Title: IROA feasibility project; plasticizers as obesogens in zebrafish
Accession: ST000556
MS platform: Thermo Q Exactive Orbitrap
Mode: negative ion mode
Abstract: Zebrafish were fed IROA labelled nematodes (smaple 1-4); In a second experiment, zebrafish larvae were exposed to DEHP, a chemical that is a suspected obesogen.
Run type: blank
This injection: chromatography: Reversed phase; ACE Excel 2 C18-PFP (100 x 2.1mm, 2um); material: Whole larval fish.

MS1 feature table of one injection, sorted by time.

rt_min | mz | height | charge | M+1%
9.94 | 88.003 | 2.3e4 | - | -
9.95 | 253.108 | 2.1e4 | - | -
9.95 | 305.088 | 1.7e5 | 1 | 17
9.95 | 226.027 | 1.2e5 | 1 | 8
9.95 | 277.024 | 5.7e4 | - | -
9.95 | 97.059 | 3.4e4 | - | -
9.95 | 304.082 | 2.5e4 | - | -
9.95 | 271.008 | 2.4e4 | - | -
9.95 | 201.005 | 2.2e4 | - | -
9.96 | 113.989 | 8.2e4 | - | -
9.96 | 199.008 | 6.1e4 | - | -
9.96 | 208.031 | 1.9e4 | - | -
9.96 | 128.959 | 1.9e4 | - | -
9.96 | 213.056 | 1.7e4 | - | -
9.97 | 102.949 | 1.8e4 | - | -
9.97 | 241.108 | 4.8e4 | 1 | 16
9.97 | 415.112 | 3.7e4 | 1 | 17
9.97 | 137.024 | 1.4e5 | 1 | 8
9.97 | 112.979 | 2.1e4 | - | -
9.97 | 239.092 | 1.8e4 | - | -
9.98 | 273.134 | 2.9e4 | - | -
9.98 | 150.002 | 2.6e4 | - | -
9.99 | 484.081 | 3.1e4 | - | -
9.99 | 364.080 | 2.2e4 | - | -
9.99 | 406.065 | 3.0e4 | - | -
9.99 | 155.071 | 2.9e4 | - | -
9.99 | 400.049 | 2.1e4 | - | -
9.99 | 719.204 | 1.6e4 | - | -
9.99 | 340.074 | 7.8e4 | - | -
9.99 | 160.842 | 5.5e4 | - | -
9.99 | 162.839 | 5.2e4 | - | -
9.99 | 417.095 | 5.0e4 | - | -
9.99 | 339.081 | 4.7e4 | - | -
9.99 | 93.007 | 3.8e4 | - | -
9.99 | 426.049 | 2.4e4 | - | -
10.00 | 405.991 | 3.8e4 | - | -
10.00 | 85.004 | 1.4e5 | - | -
10.00 | 400.078 | 6.6e4 | - | -
10.00 | 245.056 | 4.2e4 | - | -
10.01 | 880.321 | 1.6e5 | 1 | 41
10.01 | 280.608 | 1.6e5 | - | -
10.01 | 645.200 | 1.5e5 | - | -
10.01 | 279.625 | 1.3e5 | - | -
10.01 | 205.743 | 1.1e5 | - | -
10.01 | 98.995 | 5.6e4 | - | -
10.01 | 318.091 | 1.7e5 | 1 | 16
10.01 | 365.097 | 1.4e5 | - | -
10.01 | 350.112 | 8.3e4 | - | -
10.01 | 599.200 | 7.1e4 | 1 | 33
10.02 | 326.125 | 1.1e5 | - | -
10.02 | 317.100 | 8.4e4 | - | -
10.02 | 651.217 | 7.3e4 | 1 | 27
10.02 | 92.025 | 6.6e4 | - | -
10.02 | 376.106 | 4.6e4 | - | -
10.02 | 888.339 | 5.1e4 | - | -
10.02 | 134.061 | 4.3e4 | - | -
10.02 | 364.163 | 5.9e4 | - | -
10.02 | 713.188 | 3.4e4 | - | -
10.03 | 646.203 | 5.9e4 | - | -
10.03 | 92.007 | 9.9e4 | - | -
10.03 | 400.049 | 2.2e4 | - | -
10.03 | 719.205 | 2.0e4 | - | -
10.04 | 319.130 | 1.7e5 | 1 | 19
10.04 | 478.064 | 6.6e4 | - | -
10.04 | 406.065 | 2.9e4 | - | -
10.04 | 82.971 | 2.0e4 | - | -
10.04 | 170.871 | 1.9e4 | - | -
10.04 | 171.103 | 8.1e4 | - | -
10.04 | 173.118 | 6.2e4 | - | -
10.04 | 484.082 | 3.5e4 | - | -
10.04 | 209.036 | 3.5e4 | 1 | 18
10.04 | 211.098 | 2.6e4 | - | -
10.04 | 226.027 | 1.7e4 | - | -
10.05 | 112.989 | 5.8e4 | - | -
10.05 | 243.160 | 3.0e4 | - | -
10.05 | 88.003 | 2.3e4 | - | -
10.05 | 228.994 | 2.1e4 | - | -
10.05 | 110.036 | 1.6e4 | - | -
10.05 | 83.024 | 9.6e4 | 1 | 3
10.05 | 84.990 | 1.8e4 | - | -
10.06 | 186.041 | 5.3e4 | - | -
10.06 | 260.113 | 4.9e4 | 1 | 12
10.07 | 347.243 | 7.4e4 | 1 | 18
10.07 | 109.041 | 3.1e4 | - | -
10.07 | 198.936 | 2.3e4 | - | -
10.07 | 215.128 | 2.0e4 | - | -
10.07 | 113.035 | 1.7e4 | - | -
10.07 | 92.928 | 2.0e4 | - | -
10.08 | 232.915 | 2.8e4 | - | -
10.08 | 164.927 | 1.6e5 | - | -
10.08 | 146.961 | 9.7e4 | 1 | 3
10.08 | 158.979 | 9.4e4 | - | -
10.08 | 304.914 | 4.3e4 | 1 | 5
10.09 | 178.948 | 4.9e4 | - | -
10.09 | 259.155 | 2.1e4 | 1 | 12
10.09 | 249.022 | 1.8e4 | - | -
10.09 | 361.140 | 1.4e5 | 1 | 21
10.12 | 231.932 | 2.0e4 | - | -
10.14 | 143.035 | 4.9e4 | - | -
10.14 | 186.041 | 4.3e4 | - | -
